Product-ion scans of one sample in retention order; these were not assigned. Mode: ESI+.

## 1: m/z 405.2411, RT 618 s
79.050 <5>; 80.946 <4>; 120.046 <6>; 133.103 <5>; 185.111 <6>; 189.056 <4>; 190.060 <6>; 196.106 <6>; 204.098 <6>; 210.100 <4>; 211.110 <4>; 229.058 <5>; 229.091 <7>; 243.099 <13>; 245.078 <6>; 267.091 <4>; 273.067 <5>; 277.116 <8>; 281.109 <4>; 313.124 <6>; 333.248 <5>; 335.081 <5>; 339.220 <35>; 346.980 <4>; 348.357 <5>; 357.193 <10>; 357.224 <19>; 358.866 <5>; 362.241 <5>; 373.216 <10>; 374.219 <4>; 379.203 <5>; 388.164 <4>; 397.652 <6>; 403.194 <5>; 405.243 <100>

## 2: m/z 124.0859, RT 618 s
102.953 <1>; 124.085 <100>

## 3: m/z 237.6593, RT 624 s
112.971 <8>; 127.142 <8>; 131.001 <48>; 133.075 <8>; 149.011 <41>; 149.107 <8>; 149.140 <6>; 161.808 <11>; 166.987 <9>; 167.026 <38>; 174.902 <9>; 176.073 <8>; 178.047 <8>; 179.184 <13>; 210.929 <11>; 212.111 <13>; 215.133 <12>; 217.145 <76>; 220.184 <10>; 225.955 <15>; 226.150 <100>; 226.939 <15>; 229.074 <6>; 233.935 <7>; 235.155 <9>; 236.152 <9>

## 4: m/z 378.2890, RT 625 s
85.100 <5>; 97.084 <6>; 112.029 <5>; 119.083 <6>; 130.989 <5>; 132.160 <9>; 149.012 <15>; 150.016 <5>; 167.027 <5>; 175.146 <4>; 217.043 <6>; 223.051 <12>; 230.092 <5>; 256.107 <4>; 267.270 <8>; 283.788 <6>; 285.271 <6>; 287.045 <4>; 288.857 <4>; 292.838 <4>; 297.138 <4>; 313.140 <21>; 330.885 <6>; 332.267 <8>; 334.842 <4>; 335.103 <5>; 341.238 <16>; 341.300 <19>; 342.308 <8>; 359.250 <17>; 359.293 <9>; 359.323 <7>; 365.300 <7>; 365.805 <5>; 376.380 <4>; 378.288 <100>

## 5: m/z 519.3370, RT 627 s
89.059 <1>; 143.046 <2>; 143.072 <2>; 180.089 <3>; 181.086 <6>; 184.111 <2>; 196.091 <6>; 196.113 <11>; 197.111 <3>; 200.056 <2>; 220.116 <2>; 229.086 <2>; 235.134 <2>; 250.153 <4>; 252.138 <4>; 252.174 <100>; 253.177 <14>; 258.127 <2>; 266.148 <3>; 267.135 <2>; 271.119 <2>; 294.982 <2>; 318.200 <2>; 365.166 <2>; 376.205 <2>; 435.753 <2>; 439.320 <2>; 455.298 <2>; 458.787 <2>; 463.258 <2>; 476.692 <2>; 477.022 <2>; 498.818 <2>; 501.322 <2>; 517.331 <2>; 519.340 <11>

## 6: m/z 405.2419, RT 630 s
81.071 <2>; 95.086 <3>; 123.041 <3>; 133.957 <3>; 155.084 <3>; 159.031 <2>; 172.091 <5>; 184.057 <2>; 185.062 <4>; 187.041 <5>; 187.115 <2>; 192.044 <3>; 197.064 <2>; 211.072 <4>; 216.077 <2>; 218.120 <3>; 225.090 <2>; 227.070 <8>; 230.090 <2>; 243.100 <26>; 244.110 <7>; 309.378 <3>; 335.135 <2>; 342.067 <3>; 344.077 <3>; 346.144 <3>; 362.815 <3>; 369.860 <3>; 373.170 <2>; 373.288 <2>; 375.034 <2>; 379.946 <3>; 391.683 <3>; 402.425 <2>; 403.175 <2>; 405.243 <100>

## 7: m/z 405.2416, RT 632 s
125.093 <2>; 141.975 <2>; 165.068 <2>; 169.041 <2>; 173.123 <2>; 184.049 <2>; 187.036 <4>; 187.106 <2>; 211.039 <2>; 212.076 <2>; 213.052 <3>; 213.074 <2>; 217.117 <2>; 225.092 <3>; 227.070 <4>; 228.068 <3>; 229.084 <2>; 230.092 <4>; 242.917 <3>; 243.101 <43>; 244.106 <4>; 281.119 <2>; 307.023 <2>; 308.156 <2>; 335.133 <2>; 337.728 <2>; 365.983 <2>; 372.936 <3>; 373.233 <2>; 375.143 <2>; 388.746 <2>; 389.243 <2>; 402.874 <2>; 403.186 <4>; 403.736 <3>; 405.242 <100>

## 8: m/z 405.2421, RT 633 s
81.031 <7>; 90.972 <10>; 181.952 <9>; 194.061 <13>; 194.990 <7>; 213.048 <12>; 216.108 <6>; 227.053 <11>; 243.100 <39>; 244.104 <8>; 246.997 <10>; 251.070 <7>; 287.082 <8>; 292.855 <9>; 306.983 <7>; 311.166 <16>; 324.206 <8>; 335.123 <9>; 336.121 <9>; 355.037 <8>; 360.323 <7>; 360.841 <7>; 371.082 <10>; 371.848 <11>; 373.074 <7>; 373.216 <9>; 380.856 <8>; 385.840 <10>; 392.229 <13>; 393.236 <9>; 395.735 <14>; 403.085 <9>; 403.158 <12>; 403.192 <9>; 403.321 <7>; 405.242 <100>

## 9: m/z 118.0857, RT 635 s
74.938 <6>; 76.930 <11>; 85.010 <7>; 118.084 <100>

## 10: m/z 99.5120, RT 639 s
74.936 <24>; 79.017 <24>; 89.001 <64>; 97.012 <100>

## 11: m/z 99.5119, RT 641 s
74.940 <42>; 87.990 <45>; 88.003 <74>; 97.007 <100>; 97.026 <63>; 97.096 <45>; 98.006 <45>

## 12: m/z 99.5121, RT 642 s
88.003 <85>; 97.006 <100>; 97.027 <50>; 98.009 <12>

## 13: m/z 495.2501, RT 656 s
81.064 <8>; 109.932 <7>; 110.068 <5>; 159.112 <6>; 161.134 <9>; 177.006 <6>; 177.161 <6>; 177.905 <6>; 185.113 <4>; 220.935 <5>; 223.884 <4>; 250.151 <8>; 283.088 <7>; 284.811 <5>; 302.867 <4>; 324.958 <7>; 334.924 <7>; 334.986 <6>; 335.061 <6>; 335.122 <32>; 336.133 <10>; 344.964 <5>; 346.978 <5>; 353.079 <8>; 370.665 <5>; 395.853 <6>; 405.281 <9>; 405.976 <5>; 419.107 <6>; 450.834 <6>; 454.693 <4>; 455.235 <6>; 467.246 <4>; 468.089 <6>; 473.221 <11>; 495.250 <100>

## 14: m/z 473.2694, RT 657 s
92.951 <4>; 131.087 <5>; 133.963 <4>; 161.132 <10>; 162.132 <5>; 164.923 <4>; 187.074 <9>; 194.940 <5>; 203.038 <16>; 204.918 <5>; 226.105 <5>; 227.170 <5>; 229.045 <5>; 229.088 <21>; 230.009 <5>; 243.100 <5>; 243.151 <7>; 244.104 <7>; 246.080 <5>; 252.037 <5>; 257.026 <4>; 257.078 <20>; 259.093 <17>; 271.097 <19>; 287.132 <5>; 313.141 <100>; 314.148 <23>; 315.158 <6>; 342.117 <5>; 357.890 <8>; 382.829 <5>; 407.753 <7>; 412.780 <4>; 417.203 <23>; 471.327 <12>; 473.267 <89>

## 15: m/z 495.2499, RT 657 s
154.062 <6>; 177.006 <7>; 184.879 <7>; 192.907 <8>; 193.125 <7>; 198.950 <9>; 220.862 <6>; 234.138 <10>; 246.084 <6>; 259.097 <10>; 306.104 <7>; 330.063 <9>; 335.085 <6>; 335.124 <29>; 337.116 <6>; 338.793 <7>; 341.349 <13>; 349.130 <9>; 354.781 <9>; 364.925 <6>; 389.064 <7>; 406.117 <6>; 417.258 <9>; 428.283 <6>; 446.686 <6>; 446.846 <10>; 450.996 <7>; 452.517 <8>; 457.330 <6>; 460.229 <7>; 474.172 <9>; 489.280 <6>; 492.322 <12>; 492.679 <8>; 493.260 <6>; 495.249 <100>

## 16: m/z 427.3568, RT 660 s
85.102 <9>; 90.976 <8>; 101.074 <13>; 102.076 <11>; 120.086 <12>; 135.115 <12>; 141.125 <8>; 147.117 <14>; 163.122 <13>; 177.128 <11>; 177.165 <10>; 185.192 <9>; 187.054 <13>; 197.080 <9>; 199.027 <9>; 205.157 <8>; 206.163 <13>; 207.089 <8>; 253.199 <8>; 259.193 <9>; 271.201 <9>; 279.206 <8>; 284.016 <14>; 312.847 <8>; 333.952 <13>; 338.169 <13>; 338.982 <8>; 344.806 <8>; 361.823 <12>; 379.842 <10>; 380.779 <13>; 381.802 <8>; 385.667 <9>; 409.337 <10>; 417.233 <8>; 427.361 <100>

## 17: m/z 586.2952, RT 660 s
125.085 <2>; 129.055 <4>; 141.987 <3>; 143.020 <3>; 173.057 <4>; 183.112 <5>; 184.887 <3>; 198.142 <4>; 215.024 <5>; 236.205 <3>; 249.147 <4>; 262.076 <4>; 273.061 <2>; 280.305 <4>; 288.883 <4>; 310.068 <3>; 320.881 <2>; 327.158 <3>; 340.765 <3>; 342.905 <2>; 375.293 <3>; 403.186 <42>; 404.142 <4>; 404.191 <10>; 406.088 <3>; 411.331 <5>; 417.064 <4>; 443.882 <4>; 450.676 <2>; 489.117 <3>; 492.201 <5>; 505.188 <2>; 566.568 <3>; 582.335 <4>; 583.263 <3>; 586.297 <100>

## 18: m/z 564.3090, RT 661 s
97.105 <3>; 169.085 <3>; 184.051 <3>; 199.073 <6>; 202.068 <3>; 245.151 <3>; 260.206 <3>; 266.156 <5>; 267.137 <4>; 269.085 <3>; 282.277 <2>; 283.098 <6>; 299.158 <4>; 299.929 <3>; 307.125 <5>; 311.162 <4>; 313.147 <7>; 325.145 <12>; 326.148 <6>; 327.336 <3>; 339.162 <13>; 343.993 <4>; 353.207 <8>; 367.208 <2>; 369.325 <3>; 381.137 <5>; 381.206 <100>; 382.208 <17>; 383.192 <3>; 392.934 <4>; 444.100 <4>; 447.265 <3>; 518.703 <3>; 522.998 <3>; 562.139 <3>; 564.305 <26>

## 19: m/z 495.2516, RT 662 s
80.944 <5>; 90.977 <4>; 141.983 <4>; 185.894 <3>; 188.110 <6>; 196.108 <5>; 220.107 <5>; 250.159 <4>; 251.068 <4>; 285.121 <8>; 289.922 <4>; 296.029 <4>; 302.142 <7>; 330.012 <6>; 335.124 <30>; 336.045 <6>; 336.128 <16>; 340.797 <4>; 349.761 <4>; 351.231 <5>; 364.785 <3>; 365.762 <4>; 397.137 <3>; 413.235 <5>; 427.014 <3>; 427.892 <4>; 430.700 <4>; 447.733 <2>; 448.743 <7>; 448.904 <6>; 469.145 <3>; 493.239 <4>; 495.249 <100>

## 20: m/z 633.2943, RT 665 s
191.772 <3>; 220.118 <6>; 226.048 <3>; 233.116 <10>; 234.124 <10>; 235.127 <4>; 248.141 <8>; 249.152 <3>; 250.159 <21>; 264.141 <3>; 267.086 <3>; 280.061 <3>; 282.078 <3>; 295.077 <3>; 310.104 <35>; 311.117 <10>; 323.077 <4>; 324.117 <6>; 326.097 <7>; 338.055 <5>; 338.103 <85>; 339.052 <4>; 339.101 <13>; 340.118 <19>; 376.122 <7>; 390.127 <5>; 404.151 <4>; 449.084 <3>; 504.210 <6>; 557.209 <4>; 572.225 <4>; 587.160 <6>; 587.254 <78>; 588.260 <34>; 589.261 <8>; 633.299 <100>

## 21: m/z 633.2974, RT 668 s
220.114 <3>; 234.127 <3>; 235.129 <3>; 248.143 <7>; 249.148 <2>; 250.158 <27>; 251.164 <5>; 267.053 <3>; 280.061 <2>; 284.056 <3>; 292.095 <2>; 294.072 <2>; 308.049 <2>; 310.108 <38>; 311.110 <5>; 323.080 <3>; 324.093 <2>; 324.123 <2>; 338.102 <79>; 339.105 <17>; 340.113 <9>; 360.079 <1>; 364.159 <2>; 390.132 <3>; 391.135 <1>; 503.201 <3>; 504.198 <2>; 531.189 <2>; 547.223 <6>; 548.222 <2>; 587.149 <2>; 587.256 <56>; 588.257 <22>; 589.263 <3>; 590.277 <1>; 633.297 <100>

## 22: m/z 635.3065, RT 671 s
196.111 <9>; 232.106 <6>; 233.124 <9>; 242.044 <7>; 248.146 <7>; 250.156 <28>; 251.176 <5>; 252.173 <20>; 280.060 <8>; 284.062 <7>; 292.097 <10>; 295.097 <5>; 308.052 <6>; 310.074 <8>; 310.108 <51>; 311.118 <8>; 324.128 <15>; 338.104 <100>; 339.103 <34>; 340.115 <13>; 354.241 <6>; 364.153 <6>; 460.689 <5>; 504.195 <6>; 547.223 <8>; 558.775 <5>; 587.080 <5>; 587.249 <41>; 588.252 <19>; 589.273 <95>; 590.277 <38>; 591.278 <7>; 596.966 <5>; 633.171 <6>; 633.294 <83>; 635.311 <77>

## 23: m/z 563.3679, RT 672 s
168.080 <10>; 198.127 <17>; 207.104 <22>; 222.125 <16>; 223.129 <10>; 231.899 <7>; 236.145 <19>; 245.120 <13>; 246.130 <10>; 260.142 <11>; 270.053 <7>; 282.280 <17>; 300.316 <9>; 310.315 <12>; 320.132 <7>; 336.159 <8>; 337.106 <10>; 353.781 <10>; 361.176 <8>; 377.201 <8>; 394.213 <8>; 417.723 <8>; 429.216 <8>; 430.216 <11>; 444.256 <9>; 459.279 <63>; 460.284 <25>; 499.313 <20>; 500.311 <11>; 517.197 <8>; 517.323 <100>; 518.299 <10>; 542.357 <8>; 545.352 <18>; 560.402 <11>; 563.362 <36>

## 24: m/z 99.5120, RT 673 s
87.992 <21>; 88.024 <36>; 92.937 <25>; 97.009 <100>

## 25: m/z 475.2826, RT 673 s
91.054 <3>; 93.069 <3>; 95.085 <3>; 133.101 <5>; 151.070 <3>; 173.136 <4>; 175.146 <4>; 216.080 <3>; 242.057 <3>; 243.067 <3>; 245.087 <3>; 257.086 <15>; 259.098 <13>; 269.087 <6>; 271.097 <4>; 273.103 <4>; 283.096 <13>; 284.041 <3>; 297.110 <9>; 299.129 <6>; 312.134 <5>; 312.889 <4>; 313.143 <79>; 314.149 <13>; 315.162 <5>; 316.136 <3>; 325.147 <4>; 335.117 <3>; 339.174 <3>; 367.188 <3>; 376.779 <4>; 392.203 <4>; 417.105 <3>; 419.216 <9>; 420.229 <6>; 475.285 <100>

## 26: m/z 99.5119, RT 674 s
90.508 <29>; 97.008 <64>; 98.007 <14>; 99.512 <100>

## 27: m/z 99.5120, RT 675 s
83.996 <17>; 88.003 <19>; 97.010 <100>

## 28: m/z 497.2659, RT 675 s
121.028 <2>; 135.088 <3>; 137.135 <3>; 168.988 <3>; 183.104 <2>; 184.892 <2>; 218.091 <2>; 220.113 <2>; 221.137 <3>; 235.131 <2>; 248.148 <2>; 250.158 <22>; 269.128 <2>; 277.936 <2>; 286.067 <2>; 325.814 <2>; 359.740 <2>; 369.023 <2>; 383.898 <2>; 384.166 <2>; 402.864 <3>; 404.756 <2>; 414.248 <2>; 421.962 <2>; 422.690 <3>; 426.172 <2>; 433.218 <2>; 471.341 <2>; 475.481 <2>; 477.823 <2>; 480.267 <2>; 488.774 <2>; 490.773 <2>; 494.276 <2>; 494.658 <2>; 497.268 <100>

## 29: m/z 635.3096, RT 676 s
186.052 <6>; 194.097 <12>; 195.104 <5>; 201.055 <7>; 229.146 <6>; 239.087 <7>; 250.158 <9>; 252.173 <21>; 253.179 <18>; 261.082 <6>; 267.058 <9>; 270.086 <5>; 310.113 <37>; 311.079 <10>; 311.118 <12>; 321.067 <7>; 322.104 <6>; 324.084 <12>; 324.127 <13>; 325.094 <5>; 336.785 <8>; 338.103 <100>; 339.106 <14>; 340.122 <8>; 376.131 <7>; 383.820 <5>; 398.993 <6>; 497.268 <6>; 546.675 <5>; 587.243 <10>; 588.258 <10>; 589.263 <75>; 590.269 <30>; 632.839 <6>; 633.291 <21>; 635.313 <84>

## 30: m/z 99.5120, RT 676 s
88.003 <16>; 96.009 <15>; 97.011 <52>; 99.515 <100>

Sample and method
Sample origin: Citrus sinensis
Instrument: maXis 4G
Preparation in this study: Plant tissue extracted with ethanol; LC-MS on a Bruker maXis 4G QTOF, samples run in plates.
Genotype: rootstock: Swingle
Material: Roots
Hlb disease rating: 4
Health: Sick
Strain: Valencia
Study: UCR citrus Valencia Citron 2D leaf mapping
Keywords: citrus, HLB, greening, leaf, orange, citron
